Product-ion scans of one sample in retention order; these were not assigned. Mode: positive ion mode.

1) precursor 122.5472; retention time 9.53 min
70.013	27
79.018	100
81.070	1
88.024	25
100.025	1

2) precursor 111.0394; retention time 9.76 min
72.938	1
77.999	1
78.999	2
79.018	2
83.050	4
83.061	1
87.005	10
88.005	100
93.070	2
97.010	47
99.014	1
100.011	2
106.015	2

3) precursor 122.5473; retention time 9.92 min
70.013	26
79.018	100
88.024	25

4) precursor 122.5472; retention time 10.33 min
70.013	28
79.018	100
81.070	1
88.024	23

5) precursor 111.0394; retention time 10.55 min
78.999	2
79.018	1
83.050	5
83.061	1
87.005	8
88.005	100
93.070	3
97.010	48
99.014	1
100.011	3
102.957	1
106.015	2

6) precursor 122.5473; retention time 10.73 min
70.013	27
79.018	100
88.024	25

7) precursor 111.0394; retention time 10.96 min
78.999	2
79.019	1
83.050	5
83.061	2
87.005	6
88.005	100
91.055	1
93.070	3
97.010	51
100.011	3
102.957	1
106.015	2

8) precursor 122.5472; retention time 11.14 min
70.013	27
79.018	100
88.024	26
102.034	1

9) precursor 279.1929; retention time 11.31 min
80.948	1
95.050	2
149.023	2
171.035	1
173.052	5
201.046	6
219.057	100
221.115	1
279.193	17

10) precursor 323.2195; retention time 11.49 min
94.971	13
95.086	18
123.042	41
141.076	17
175.121	16
177.089	18
235.131	41
249.183	36
265.105	69
268.002	18
284.032	30
300.062	100
305.208	27
323.218	61

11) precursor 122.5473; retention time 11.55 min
70.013	25
79.018	100
88.024	30

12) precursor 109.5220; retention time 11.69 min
71.941	2
72.938	4
74.998	3
77.999	12
79.055	1
81.034	2
81.070	2
82.066	1
86.007	3
87.005	100
90.948	3
96.010	7
98.014	2

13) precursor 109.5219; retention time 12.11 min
71.941	2
72.938	4
74.998	2
77.999	13
81.034	1
81.070	2
82.066	1
86.007	3
87.005	100
90.948	4
96.010	7
98.014	2

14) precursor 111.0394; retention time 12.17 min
70.066	1
78.999	2
83.050	6
83.061	2
83.086	2
87.005	10
88.005	100
91.055	2
93.070	4
97.010	56
100.011	5
102.957	1
106.015	2

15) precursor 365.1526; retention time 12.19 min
182.096	11
185.042	9
196.076	5
203.053	18
210.092	17
211.086	4
236.071	3
236.107	6
238.086	3
253.133	4
260.107	3
277.134	4
305.130	3
322.093	3
323.139	11
337.155	3
347.139	29
365.147	100

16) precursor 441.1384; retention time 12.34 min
121.063	3
123.042	19
125.020	3
137.057	5
144.993	4
181.084	4
232.061	74
237.110	6
251.127	4
269.956	3
277.725	3
311.147	7
359.145	6
367.104	3
409.113	60
409.165	5
411.130	4
441.140	100

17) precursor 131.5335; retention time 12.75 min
73.029	3
78.999	3
86.061	3
86.097	14
87.005	5
88.005	100
97.010	54
99.013	1
100.014	3
106.015	2
111.021	7
113.964	3
115.964	26
116.972	6

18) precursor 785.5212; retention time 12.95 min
71.074	1
86.097	21
87.100	3
98.985	1
104.107	1
107.086	2
125.000	13
125.096	2
149.096	1
184.073	100
185.077	12

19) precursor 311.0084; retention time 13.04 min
71.086	2
81.071	2
83.086	3
95.086	2
123.042	12
126.055	3
137.057	3
138.091	4
152.058	5
175.034	100
179.068	3
181.083	5
193.083	2
204.102	3
237.110	11
243.021	1
253.104	3
267.134	20

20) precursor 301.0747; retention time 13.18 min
123.042	8
143.074	5
149.119	6
175.034	76
193.869	6
248.143	5
255.958	6
257.130	6
273.233	8
301.075	100

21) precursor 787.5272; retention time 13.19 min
71.074	1
86.097	21
87.100	3
98.985	1
104.107	1
107.086	2
123.081	1
125.000	14
125.096	3
126.100	1
149.096	2
184.073	100
185.077	15
186.078	2

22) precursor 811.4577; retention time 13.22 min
81.071	2
86.097	21
95.086	2
104.107	3
125.000	13
184.073	100
185.077	13
259.092	9
276.080	2
729.455	9
737.419	5
751.436	18
811.456	53

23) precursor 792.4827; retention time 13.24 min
93.070	5
95.086	7
120.967	17
164.009	15
203.061	5
414.791	6
651.527	11
748.488	10
788.640	6
792.480	100

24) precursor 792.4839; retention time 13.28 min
95.086	6
120.967	17
146.982	5
164.009	16
236.150	4
651.536	6
774.474	5
792.484	100

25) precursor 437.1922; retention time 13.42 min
121.089	2
123.042	2
136.112	17
137.115	3
175.034	5
193.084	2
214.145	2
215.154	4
240.174	2
269.201	3
270.204	2
271.216	5
272.222	2
273.231	5
274.238	2
303.121	2
362.125	1
437.193	100

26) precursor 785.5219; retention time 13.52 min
71.074	1
86.097	21
87.100	2
98.984	1
104.107	2
107.086	3
123.081	1
125.000	13
125.096	4
149.096	2
153.091	1
184.073	100
185.077	13

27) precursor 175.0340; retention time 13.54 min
91.055	4
119.086	11
130.087	5
133.101	9
147.117	4
151.940	13
175.034	100

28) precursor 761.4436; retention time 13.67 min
80.948	4
86.097	19
116.135	4
125.000	17
184.074	98
185.077	13
237.110	17
353.436	5
585.409	13
609.290	5
641.731	5
655.460	10
674.536	10
699.444	100
743.429	8
761.444	91

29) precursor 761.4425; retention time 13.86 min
86.097	17
123.042	7
125.000	10
184.073	65
185.077	12
237.109	12
449.541	5
585.409	10
629.399	8
655.449	7
699.329	6
699.444	100
717.450	5
761.442	81

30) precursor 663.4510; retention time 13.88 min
91.055	3
95.086	3
123.042	3
136.062	3
147.117	4
168.852	2
251.047	7
307.111	3
327.078	90
358.719	2
383.094	3
383.140	50
439.204	71
444.234	2
495.266	100
551.328	78
551.415	3
607.392	50

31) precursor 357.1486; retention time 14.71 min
81.994	5
91.058	9
123.042	40
137.057	18
197.079	12
209.078	40
222.185	7
237.109	7
283.115	12
357.149	100

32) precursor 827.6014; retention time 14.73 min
81.071	9
93.070	6
95.086	11
107.086	5
109.102	14
111.080	4
189.834	4
307.360	4
335.218	12
349.977	5
377.340	5
389.035	5
502.363	4
545.346	6
827.598	100

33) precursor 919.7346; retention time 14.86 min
72.104	5
81.071	21
91.919	9
93.071	11
95.086	20
107.085	10
109.149	6
121.102	8
462.873	7
601.715	9
825.971	8
919.735	100

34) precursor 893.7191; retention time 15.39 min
81.071	14
93.071	7
95.086	14
109.102	11
123.117	5
135.116	4
185.109	4
223.079	5
266.933	5
299.839	5
319.226	5
381.916	5
613.482	7
637.477	8
893.722	100

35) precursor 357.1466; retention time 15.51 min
70.066	2
84.045	1
84.081	2
84.960	1
86.097	2
87.101	1
90.977	42
177.103	1
220.935	30
251.809	1
288.922	14
310.901	2
333.916	1
357.147	100

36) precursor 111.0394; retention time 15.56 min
78.999	3
79.018	2
83.050	3
83.061	1
87.005	5
88.005	100
97.010	45
98.962	1
100.011	2
102.957	2
106.015	1

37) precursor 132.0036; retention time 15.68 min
71.050	3
72.938	10
86.097	24
88.005	100
89.002	63
90.948	7
97.010	53
98.008	35
99.004	11
100.014	4
111.021	5
112.018	3
113.964	6
115.964	27
116.972	7
117.960	16
118.968	4
122.019	20

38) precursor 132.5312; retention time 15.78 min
71.050	4
72.938	12
79.997	4
86.097	34
88.005	10
89.002	100
90.948	8
97.010	8
98.008	61
99.004	8
101.012	4
108.959	3
112.018	6
113.964	5
115.965	4
117.960	26
118.968	6
122.019	14

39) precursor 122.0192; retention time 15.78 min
70.013	24
79.018	100
88.024	30
97.008	2
122.019	6

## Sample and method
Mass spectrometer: Q Exactive
Run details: run type: blank
Data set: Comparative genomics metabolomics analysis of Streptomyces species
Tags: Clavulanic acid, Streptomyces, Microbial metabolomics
